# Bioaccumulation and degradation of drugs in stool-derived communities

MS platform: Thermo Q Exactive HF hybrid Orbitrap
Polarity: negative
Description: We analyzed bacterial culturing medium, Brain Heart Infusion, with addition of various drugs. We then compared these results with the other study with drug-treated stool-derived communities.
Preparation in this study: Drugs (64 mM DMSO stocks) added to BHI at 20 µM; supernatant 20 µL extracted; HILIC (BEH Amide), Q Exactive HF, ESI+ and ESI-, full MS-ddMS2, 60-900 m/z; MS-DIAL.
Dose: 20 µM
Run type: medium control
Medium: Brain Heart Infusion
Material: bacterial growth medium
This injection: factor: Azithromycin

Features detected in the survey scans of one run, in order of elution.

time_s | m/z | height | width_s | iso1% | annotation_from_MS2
28 | 84.950 | 2.4e6 | 2 | - |
28 | 242.140 | 2.2e6 | 2 | 13 | C12H20NO4-
28 | 193.090 | 1.7e6 | 2 | 9 |
29 | 228.124 | 5.3e6 | 2 | 11 | C11H18NO4-
29 | 137.024 | 2.6e6 | 3 | - | C7H5O3-
29 | 253.062 | 1.8e6 | 2 | 16 |
29 | 156.102 | 1.1e7 | 2 | 9 | C8H14NO2-
29 | 101.024 | 2.1e6 | 2 | - |
29 | 214.108 | 2.0e6 | 2 | 10 | C10H16NO4-
30 | 130.087 | 3.1e6 | 8 | - |
30 | 200.092 | 4.2e7 | 3 | 10 | C9H14NO4-
30 | 299.161 | 1.9e6 | 2 | 12 | C14H23N2O5-
30 | 234.077 | 4.2e6 | 5 | 14 | C12H12NO4-
31 | 200.129 | 1.3e7 | 3 | 10 |
31 | 98.024 | 1.6e6 | 2 | - |
31 | 186.077 | 1.1e7 | 5 | 10 | C8H12NO4-
31 | 140.035 | 9.1e6 | 2 | 6 | C6H6NO3-
31 | 142.087 | 3.5e6 | 5 | 8 |
32 | 112.985 | 1.4e7 | 5 | - |
32 | 126.952 | 1.1e7 | 2 | - | CH3O3S2-
32 | 307.073 | 3.8e6 | 2 | 18 |
32 | 131.071 | 3.3e7 | 3 | 6 | C6H11O3-
32 | 151.039 | 6.2e6 | 2 | 9 |
32 | 175.061 | 5.3e6 | 3 | 8 | C7H11O5-
32 | 137.024 | 4.5e6 | 4 | 7 |
32 | 107.049 | 3.4e6 | 2 | 7 |
32 | 234.113 | 3.0e6 | 5 | 16 |
33 | 186.113 | 4.4e6 | 3 | 10 | C9H16NO3-
33 | 428.186 | 3.5e6 | 3 | 20 |
33 | 82.953 | 1.1e7 | 3 | - |
33 | 84.950 | 4.1e6 | 4 | - |
33 | 129.019 | 2.8e6 | 1 | 5 |
33 | 167.046 | 2.5e6 | 2 | 8 |
33 | 210.077 | 2.2e6 | 2 | 8 | C10H12NO4-
33 | 153.066 | 1.8e6 | 4 | - |
34 | 145.050 | 6.7e6 | 2 | 7 | C6H9O4-
34 | 129.019 | 2.7e6 | 3 | 5 |
34 | 115.003 | 1.9e6 | 4 | - |
35 | 117.055 | 3.6e7 | 4 | 5 | C5H9O3-
35 | 89.024 | 2.0e7 | 2 | 4 |
35 | 165.055 | 5.4e6 | 5 | 10 | 3-phenyllactic acid, C9H10O3 [M-H]-
36 | 218.049 | 2.0e6 | 7 | 9 | C8H12NO4S-
36 | 218.085 | 2.0e6 | 6 | 9 | C9H16NO3S-
36 | 129.055 | 5.5e6 | 2 | - |
36 | 161.045 | 3.0e6 | 6 | 7 | C6H9O5-
36 | 382.199 | 1.6e6 | 6 | 19 |
37 | 259.109 | 3.5e6 | 6 | 14 | cyclo(tyrosyl-prolyl), C14H16N2O3 [M-H]-
37 | 172.097 | 1.5e7 | 5 | 8 | C8H14NO3-
37 | 103.039 | 1.1e7 | 3 | 4 | C4H7O3-
37 | 110.957 | 7.5e6 | 3 | - |
38 | 110.975 | 2.7e6 | 5 | - |
38 | 61.987 | 7.4e6 | 2 | - |
38 | 61.987 | 9.5e6 | 3 | - |
38 | 158.082 | 4.4e6 | 2 | - |
39 | 61.987 | 1.3e7 | 2 | - |
40 | 61.987 | 1.5e7 | 2 | - |
40 | 187.861 | 2.0e6 | 7 | - |
40 | 214.880 | 8.1e6 | 6 | 3 |
40 | 110.957 | 7.6e6 | 4 | 1 |
41 | 158.045 | 2.2e6 | 8 | 7 | C6H8NO4-
42 | 241.899 | 1.3e7 | 5 | 2 |
42 | 110.975 | 2.7e6 | 3 | - |
42 | 146.965 | 3.4e6 | 6 | - |
43 | 158.082 | 1.5e7 | 3 | 8 |
43 | 89.024 | 1.2e7 | 1 | - |
43 | 144.066 | 7.8e6 | 2 | 6 | 4-acetamidobutanoate, C6H11NO3 [M-H]-
43 | 129.055 | 6.3e6 | 4 | - |
43 | 61.987 | 2.0e7 | 5 | - |
44 | 112.985 | 1.6e7 | 5 | - |
44 | 89.024 | 3.0e7 | 2 | 3 |
44 | 130.050 | 5.3e6 | 3 | 5 |
44 | 206.082 | 4.4e6 | 4 | 13 | N-acetylphenylalanine, C11H13NO3 [M-H]-
44 | 217.052 | 1.9e6 | 3 | - |
45 | 172.061 | 1.8e6 | 3 | - | C7H10NO4-
45 | 184.061 | 1.8e6 | 4 | 7 | C8H10NO4-
45 | 129.055 | 1.1e7 | 4 | 6 |
45 | 202.108 | 2.8e6 | 6 | 11 | C9H16NO4-
46 | 112.985 | 1.4e7 | 9 | - |
46 | 131.034 | 6.7e6 | 1 | 15 |
46 | 165.040 | 5.4e6 | 4 | 5 |
46 | 161.081 | 3.1e6 | 5 | 8 | C7H13O4-
46 | 101.024 | 2.9e6 | 3 | 5 |
46 | 247.063 | 2.6e6 | 3 | 10 |
46 | 163.039 | 1.7e6 | 5 | 8 |
46 | 227.013 | 3.6e6 | 3 | 10 | C8H7N2O4S-
47 | 131.034 | 1.8e7 | 2 | 6 |
47 | 89.024 | 3.6e6 | 4 | - |
47 | 312.193 | 2.6e6 | 5 | 18 |
47 | 267.099 | 2.0e6 | 3 | 10 | C12H15N2O5-
47 | 253.002 | 1.6e6 | 3 | - |
47 | 174.077 | 1.6e6 | 2 | 6 |
47 | 192.066 | 1.0e7 | 5 | 11 |
47 | 230.013 | 6.5e6 | 2 | 9 |
48 | 183.082 | 1.2e8 | 5 | 9 |
48 | 367.172 | 7.2e6 | 3 | 17 |
48 | 178.050 | 4.2e6 | 4 | - |
48 | 182.076 | 2.8e6 | 4 | - |
48 | 139.092 | 2.5e6 | 5 | 11 |
48 | 236.093 | 2.1e6 | 9 | 14 | C12H14NO4-
49 | 82.953 | 3.8e6 | 9 | - |
49 | 144.066 | 8.9e6 | 2 | 7 | C6H10NO3-
49 | 111.019 | 7.8e7 | 4 | 4 |
49 | 147.066 | 2.5e7 | 2 | 6 | C6H11O4-
49 | 169.991 | 5.5e6 | 8 | 6 | C6H4NO3S-
49 | 188.092 | 2.0e6 | 9 | - |
49 | 229.119 | 1.6e6 | 6 | - | C10H17N2O4-
50 | 291.099 | 1.9e7 | 3 | 17 |
50 | 126.001 | 3.7e6 | 8 | 5 | C5H4NOS-
50 | 190.054 | 1.2e7 | 5 | 8 | N-acetyl-dl-methionine, C7H13NO3S [M-H]-
50 | 209.012 | 6.9e6 | 19 | - | C6H9O6S-
50 | 164.986 | 2.5e6 | 7 | - | C4H5O5S-
52 | 342.088 | 6.8e6 | 6 | 13 | C12H16N5O5S-
53 | 91.003 | 3.5e6 | 34 | 3 |
54 | 226.120 | 8.9e6 | 5 | 10 | C10H16N3O3-
54 | 287.089 | 3.3e6 | 5 | 13 |
54 | 241.119 | 6.5e7 | 5 | 12 |
54 | 240.135 | 4.1e6 | 5 | 18 |
54 | 281.124 | 3.8e6 | 6 | 13 |
54 | 115.039 | 2.0e6 | 3 | - |
54 | 89.024 | 4.1e7 | 1 | - |
54 | 483.246 | 4.6e6 | 4 | 24 |
55 | 244.083 | 2.5e6 | 5 | 19 |
55 | 117.018 | 5.1e6 | 1 | - |
55 | 144.029 | 4.9e6 | 2 | - |
55 | 82.953 | 1.9e6 | 2 | - |
55 | 331.115 | 1.6e6 | 2 | 13 |
56 | 191.073 | 2.9e6 | 3 | - |
56 | 136.991 | 2.6e6 | 7 | - | C3H5O4S-
56 | 325.150 | 2.0e6 | 3 | 15 |
56 | 331.151 | 1.6e6 | 3 | - |
56 | 115.020 | 1.5e6 | 3 | - |
56 | 89.023 | 4.1e8 | 4 | 4 |
56 | 206.997 | 2.9e7 | 6 | 7 | C6H7O6S-
56 | 189.057 | 2.8e7 | 4 | 8 |
56 | 188.061 | 6.8e6 | 4 | 5 |
56 | 187.041 | 4.2e6 | 5 | 10 |
56 | 243.968 | 3.9e6 | 4 | - |
56 | 100.040 | 2.5e6 | 5 | - |
57 | 117.018 | 1.3e8 | 1 | 1 |
57 | 218.103 | 3.3e7 | 3 | 10 |
57 | 147.066 | 3.2e7 | 5 | 7 | C6H11O4-
57 | 112.985 | 1.4e7 | 5 | - |
57 | 89.024 | 3.7e8 | 2 | 4 |
57 | 437.214 | 2.1e6 | 3 | 29 |
57 | 179.056 | 1.6e6 | 3 | - |
58 | 99.008 | 7.5e6 | 2 | - |
58 | 130.087 | 6.5e6 | 3 | - |
58 | 336.130 | 4.1e6 | 4 | 16 |
58 | 82.953 | 2.3e6 | 9 | - |
59 | 117.018 | 5.7e8 | 2 | 5 |
59 | 116.035 | 3.4e6 | 4 | - |
60 | 117.018 | 6.4e8 | 1 | 5 |
60 | 130.087 | 8.6e6 | 3 | 9 |
60 | 257.028 | 3.0e6 | 5 | 12 |
60 | 288.965 | 2.4e6 | 5 | - |
60 | 99.008 | 1.4e7 | 4 | 4 |
60 | 291.120 | 2.5e6 | 5 | 17 |
60 | 176.038 | 2.1e6 | 10 | - |
61 | 73.029 | 2.3e7 | 3 | - |
61 | 173.093 | 4.6e6 | 8 | 9 | C7H13N2O3-
61 | 99.008 | 9.5e6 | 3 | 6 |
62 | 117.043 | 4.5e6 | 4 | - |
63 | 275.104 | 3.9e6 | 5 | 12 | C14H15N2O4-
63 | 112.985 | 1.4e7 | 12 | - |
63 | 122.024 | 7.6e6 | 5 | 8 |
63 | 238.021 | 1.9e6 | 14 | - | C7H12NO4S2-
64 | 116.994 | 2.9e6 | 2 | - |
64 | 133.050 | 2.5e6 | 4 | - |
65 | 225.088 | 6.9e7 | 5 | 11 | C10H13N2O4-
65 | 451.184 | 4.3e6 | 3 | 20 |
65 | 130.087 | 4.0e6 | 3 | - |
65 | 328.188 | 2.9e6 | 11 | 18 | C15H26N3O5-
65 | 485.171 | 2.2e6 | 4 | 24 |
66 | 259.076 | 1.1e7 | 5 | 11 | C10H15N2O4S-
66 | 147.066 | 5.3e6 | 3 | - | C6H11O4-
66 | 453.200 | 2.2e6 | 4 | 27 |
68 | 227.103 | 3.2e7 | 6 | 11 | C10H15N2O4-
69 | 89.024 | 3.4e7 | 6 | - |
69 | 147.066 | 4.1e6 | 3 | - | C6H11O4-
69 | 212.056 | 2.1e6 | 4 | 11 | C9H10NO5-
70 | 103.003 | 2.1e6 | 4 | - |
70 | 188.056 | 2.0e6 | 10 | - | C7H10NO5-
71 | 112.985 | 8.4e6 | 3 | - |
71 | 291.099 | 2.7e6 | 6 | - |
73 | 130.050 | 2.0e6 | 2 | - |
74 | 274.120 | 4.1e6 | 8 | 14 |
74 | 130.087 | 2.0e6 | 37 | - | C6H12NO2-
76 | 145.061 | 2.4e6 | 4 | 6 | C5H9N2O3-
76 | 164.071 | 3.0e6 | 8 | 9 | C9H10NO2-
76 | 207.077 | 2.5e6 | 8 | 11 |
76 | 102.055 | 1.8e6 | 3 | 6 |
77 | 204.087 | 2.2e6 | 8 | 11 | C8H14NO5-
78 | 340.188 | 2.2e6 | 18 | - | C16H26N3O5-
78 | 222.077 | 1.7e6 | 8 | 11 |
78 | 420.114 | 1.7e6 | 10 | 17 |
78 | 130.050 | 2.8e7 | 6 | 6 |
78 | 88.040 | 3.9e6 | 5 | 4 |
78 | 80.916 | 3.5e6 | 11 | - |
78 | 78.918 | 2.9e6 | 11 | - |
80 | 133.050 | 3.3e7 | 3 | - |
81 | 258.098 | 2.4e6 | 11 | - | C11H16NO6-
82 | 116.071 | 4.9e6 | 6 | 6 |
82 | 295.094 | 3.0e6 | 9 | 16 |
82 | 253.093 | 1.9e6 | 8 | 9 |
82 | 249.088 | 2.7e6 | 9 | - | C12H13N2O4-
83 | 261.088 | 6.2e6 | 7 | 14 |
83 | 159.077 | 2.3e6 | 6 | 7 |
83 | 188.092 | 2.3e6 | 16 | 9 | C8H14NO4-
83 | 133.050 | 5.8e7 | 6 | 6 |
83 | 225.088 | 3.1e7 | 5 | 11 | C10H13N2O4-
86 | 156.066 | 2.8e7 | 8 | 7 |
87 | 210.088 | 7.4e6 | 8 | 9 | C9H12N3O3-
87 | 161.045 | 2.6e6 | 14 | 7 | C6H9O5-
88 | 184.061 | 2.1e6 | 7 | 8 | C8H10NO4-
88 | 256.094 | 2.0e6 | 8 | 13 |
88 | 216.088 | 1.8e6 | 5 | 9 |
89 | 197.056 | 2.8e6 | 5 | 9 | C8H9N2O4-
90 | 112.985 | 1.3e7 | 19 | - |
90 | 212.056 | 4.4e6 | 5 | 10 | C9H10NO5-
92 | 89.024 | 3.9e6 | 8 | - |
92 | 228.055 | 3.1e6 | 7 | 6 |
92 | 168.033 | 2.3e6 | 8 | - | C4H10NO4S-
93 | 112.985 | 1.4e7 | 2 | - |
93 | 228.033 | 1.7e6 | 7 | 10 |
95 | 112.985 | 1.7e7 | 2 | 3 |
95 | 134.046 | 3.5e7 | 2 | - |
95 | 87.008 | 7.0e6 | 11 | 4 |
95 | 119.034 | 4.7e7 | 4 | 5 |
95 | 194.996 | 6.6e6 | 7 | 6 | C5H7O6S-
95 | 326.172 | 4.2e6 | 6 | 17 | C15H24N3O5-
95 | 151.006 | 1.8e6 | 5 | 5 |
96 | 134.046 | 8.0e7 | 2 | - |
97 | 361.162 | 3.4e6 | 4 | 18 |
97 | 568.299 | 2.1e6 | 4 | 32 |
97 | 89.024 | 2.6e6 | 8 | - |
98 | 483.246 | 1.5e7 | 5 | 26 |
98 | 375.177 | 1.8e6 | 11 | - |
98 | 134.046 | 1.0e8 | 3 | 5 |
98 | 241.119 | 7.8e7 | 5 | 12 | C11H17N2O4-
98 | 355.112 | 4.5e6 | 6 | 12 | C13H18F3N2O6-
98 | 248.040 | 4.0e6 | 6 | 7 |
98 | 304.115 | 1.9e6 | 6 | - |
98 | 135.044 | 1.8e6 | 5 | 7 |
98 | 216.051 | 1.8e6 | 5 | 14 | C8H10NO6-
98 | 87.008 | 4.5e6 | 5 | - |
99 | 184.072 | 2.0e6 | 5 | 11 | C7H10N3O3-
100 | 363.105 | 4.4e6 | 4 | 14 |
100 | 245.060 | 3.3e6 | 5 | 10 |
100 | 485.189 | 1.8e7 | 4 | 23 |
100 | 116.034 | 2.4e6 | 5 | - |
100 | 331.079 | 2.7e6 | 4 | 14 |
100 | 489.130 | 1.7e6 | 4 | 30 |
101 | 111.019 | 1.8e6 | 4 | - |
102 | 243.062 | 7.8e7 | 5 | 10 |
102 | 289.068 | 5.4e7 | 5 | 11 |
102 | 357.055 | 1.4e7 | 4 | 12 |
102 | 279.039 | 8.4e6 | 4 | 11 |
102 | 377.120 | 6.5e6 | 4 | 17 |
102 | 306.058 | 5.4e6 | 4 | 11 |
102 | 360.105 | 1.9e6 | 4 | 18 |
102 | 135.030 | 3.3e7 | 4 | 6 | C5H3N4O-
102 | 544.169 | 1.5e6 | 3 | 30 |
103 | 162.067 | 3.5e6 | 5 | 11 | C8H8N3O-
103 | 300.099 | 2.8e6 | 4 | 17 |
103 | 276.099 | 2.7e6 | 4 | 18 |
103 | 204.087 | 2.1e6 | 6 | - | C8H14NO5-
103 | 457.158 | 7.8e6 | 3 | 19 |
103 | 455.142 | 6.8e6 | 3 | 20 |
103 | 213.088 | 1.3e7 | 4 | 10 | C9H13N2O4-
103 | 443.142 | 1.0e7 | 3 | 19 |
103 | 508.216 | 1.7e6 | 5 | 35 |
104 | 191.019 | 2.3e6 | 10 | 7 | C6H8O7 [M-H]-
104 | 211.072 | 1.7e7 | 4 | 11 | C9H11N2O4-
104 | 112.985 | 1.3e7 | 8 | - |
104 | 478.169 | 8.6e6 | 3 | 22 |
104 | 480.185 | 5.7e6 | 3 | 22 |
104 | 89.024 | 1.7e6 | 3 | - |
105 | 312.095 | 1.2e8 | 5 | 12 |
105 | 199.072 | 4.2e7 | 3 | 8 |
105 | 466.169 | 1.9e7 | 3 | 21 |
105 | 134.046 | 1.7e7 | 2 | - |
105 | 380.083 | 6.8e6 | 5 | 12 |
105 | 266.090 | 5.0e6 | 5 | 13 |
105 | 112.051 | 2.9e6 | 4 | 5 |
105 | 206.997 | 2.5e6 | 4 | 5 | C6H7O6S-
106 | 302.066 | 4.7e6 | 4 | 10 |
106 | 329.085 | 2.4e6 | 4 | 13 |
106 | 259.130 | 2.2e6 | 4 | 12 |
106 | 249.055 | 1.6e6 | 5 | - | C8H13N2O5S-
107 | 133.050 | 1.1e7 | 5 | - |
107 | 400.147 | 2.8e6 | 6 | 19 |
108 | 342.106 | 2.3e6 | 4 | 14 |
108 | 113.035 | 1.9e6 | 3 | - |
109 | 190.928 | 1.9e6 | 11 | - |
109 | 194.103 | 1.2e7 | 4 | 8 |
110 | 75.008 | 3.6e6 | 7 | 2 |
110 | 187.072 | 2.1e6 | 4 | 7 |
110 | 113.035 | 1.9e6 | 3 | 5 |
111 | 161.045 | 1.2e7 | 4 | 7 | C6H9O5-
113 | 291.099 | 3.2e6 | 3 | 16 | C14H15N2O5-
114 | 275.104 | 1.2e7 | 3 | 15 |
114 | 312.157 | 3.9e6 | 4 | 14 | C14H22N3O5-
114 | 503.215 | 4.2e6 | 3 | 25 |
115 | 290.115 | 2.9e6 | 3 | 16 | C14H16N3O4-
115 | 540.268 | 1.7e6 | 3 | 29 |
115 | 227.104 | 1.0e8 | 4 | 11 | C10H15N2O4-
115 | 112.985 | 1.1e7 | 6 | - |
115 | 341.097 | 9.1e6 | 5 | 14 |
115 | 130.087 | 2.1e6 | 6 | - |
115 | 183.113 | 2.0e6 | 4 | 10 | C9H15N2O2-
115 | 290.100 | 2.0e6 | 5 | - |
115 | 151.025 | 5.2e7 | 3 | 5 |
115 | 455.215 | 2.7e7 | 3 | 23 | C20H31N4O8-
115 | 379.137 | 1.1e7 | 3 | 16 |
115 | 277.156 | 2.8e6 | 3 | 14 |
116 | 244.083 | 2.0e6 | 8 | 10 | C10H14NO6-
116 | 201.034 | 1.6e6 | 4 | 7 | C7H9N2O3S-
117 | 314.115 | 1.1e7 | 3 | - |
117 | 542.226 | 2.6e6 | 3 | 29 |
117 | 407.167 | 2.2e6 | 5 | 20 |
119 | 112.985 | 1.1e7 | 4 | - |
119 | 133.050 | 4.2e6 | 6 | - |
119 | 374.209 | 2.2e6 | 5 | 19 |
119 | 293.049 | 3.9e6 | 6 | 10 |
119 | 179.056 | 3.7e6 | 6 | 6 |
119 | 342.240 | 3.0e6 | 4 | 22 |
119 | 89.024 | 1.7e6 | 3 | - |
120 | 249.136 | 2.0e7 | 3 | 13 |
120 | 295.141 | 3.1e6 | 3 | 14 |
120 | 494.262 | 1.1e7 | 3 | 25 |
120 | 112.985 | 1.1e7 | 2 | - |
120 | 130.087 | 2.1e6 | 3 | - |
120 | 94.980 | 1.9e6 | 3 | - |
121 | 215.033 | 2.2e6 | 7 | 8 |
121 | 315.120 | 1.7e7 | 6 | 15 |
121 | 185.045 | 6.4e6 | 4 | 9 |
122 | 423.235 | 3.2e6 | 3 | 20 |
122 | 243.171 | 4.2e7 | 3 | 13 | C12H23N2O3-
122 | 170.057 | 2.4e6 | 5 | 6 | C6H8N3O3-
122 | 130.087 | 2.0e6 | 8 | - |
122 | 487.351 | 1.9e6 | 2 | 24 |
122 | 112.985 | 1.1e7 | 6 | - |
122 | 174.077 | 3.5e6 | 4 | 8 | C7H12NO4-
122 | 471.262 | 2.4e6 | 3 | 30 |
122 | 214.083 | 1.6e6 | 3 | - |
123 | 263.140 | 1.7e6 | 3 | 15 |
123 | 230.103 | 1.5e6 | 3 | 12 |
124 | 224.866 | 6.8e6 | 3 | - |
125 | 206.997 | 4.2e6 | 3 | 8 | C6H7O6S-
125 | 259.076 | 1.2e7 | 3 | 11 |
125 | 277.156 | 6.9e6 | 2 | 17 | C15H21N2O3-
125 | 793.508 | 2.5e6 | 2 | 49 |
125 | 328.224 | 2.1e6 | 3 | 18 | C16H30N3O4-
126 | 503.288 | 3.3e6 | 3 | 27 |
127 | 267.074 | 5.9e6 | 3 | 12 |
127 | 425.277 | 4.5e6 | 3 | 24 |
127 | 91.003 | 4.0e6 | 77 | - |
127 | 144.029 | 3.2e6 | 2 | 6 |
127 | 261.128 | 2.4e6 | 3 | 14 |
127 | 233.104 | 4.7e7 | 2 | 12 | Cyclo(his-pro), C11H14N4O2 [M-H]-
127 | 184.072 | 1.8e6 | 3 | 10 | C7H10N3O3-
127 | 228.099 | 1.7e6 | 3 | 10 | C9H14N3O4-
128 | 235.120 | 2.7e6 | 2 | 11 |
128 | 326.209 | 1.7e6 | 5 | 18 | C16H28N3O4-
128 | 625.336 | 1.6e6 | 3 | 34 |
128 | 268.178 | 3.5e6 | 3 | 12 |
129 | 190.072 | 2.9e6 | 3 | 7 | C7H12NO5-
130 | 347.098 | 1.9e6 | 2 | 13 | C13H16N4NaO6-
130 | 489.272 | 1.0e7 | 3 | 26 |
130 | 279.110 | 1.0e7 | 2 | 12 |
130 | 229.098 | 2.3e6 | 2 | - | C13H13N2O2-
130 | 314.209 | 2.0e6 | 4 | 16 | C15H28N3O4-
131 | 269.081 | 5.1e6 | 2 | 11 |
131 | 525.249 | 2.6e6 | 3 | 28 |
131 | 255.822 | 4.4e6 | 2 | - |
131 | 257.819 | 4.1e6 | 2 | - |
131 | 205.839 | 1.8e6 | 2 | - |
131 | 207.836 | 1.6e6 | 2 | - |
132 | 150.041 | 1.2e7 | 3 | 6 |
132 | 412.128 | 2.6e6 | 2 | 19 |
132 | 160.841 | 7.7e7 | 3 | - |
132 | 162.838 | 7.2e7 | 5 | - |
132 | 395.194 | 4.8e7 | 2 | 19 | C18H27N4O6-
132 | 197.808 | 1.7e7 | 3 | - |
132 | 195.811 | 1.4e7 | 3 | 2 |
132 | 199.805 | 8.1e6 | 3 | 2 |
132 | 431.170 | 8.0e6 | 2 | 18 |
132 | 187.037 | 6.5e6 | 2 | 5 |
132 | 186.018 | 4.7e6 | 2 | 6 |
132 | 158.846 | 4.6e6 | 5 | - |
132 | 191.019 | 2.9e6 | 3 | 8 |
132 | 223.072 | 2.1e6 | 2 | 10 |
132 | 256.119 | 1.6e6 | 2 | 17 |
133 | 229.156 | 6.2e7 | 3 | 12 | C11H21N2O3-
133 | 334.118 | 2.0e7 | 3 | 14 |
133 | 265.133 | 1.9e7 | 3 | 10 | C11H22ClN2O3-
133 | 298.141 | 1.5e7 | 3 | 14 | C13H20N3O5-
133 | 556.314 | 3.4e6 | 3 | 28 |
133 | 160.007 | 2.4e6 | 2 | - | C5H6NO3S-
133 | 161.842 | 1.9e6 | 5 | - |
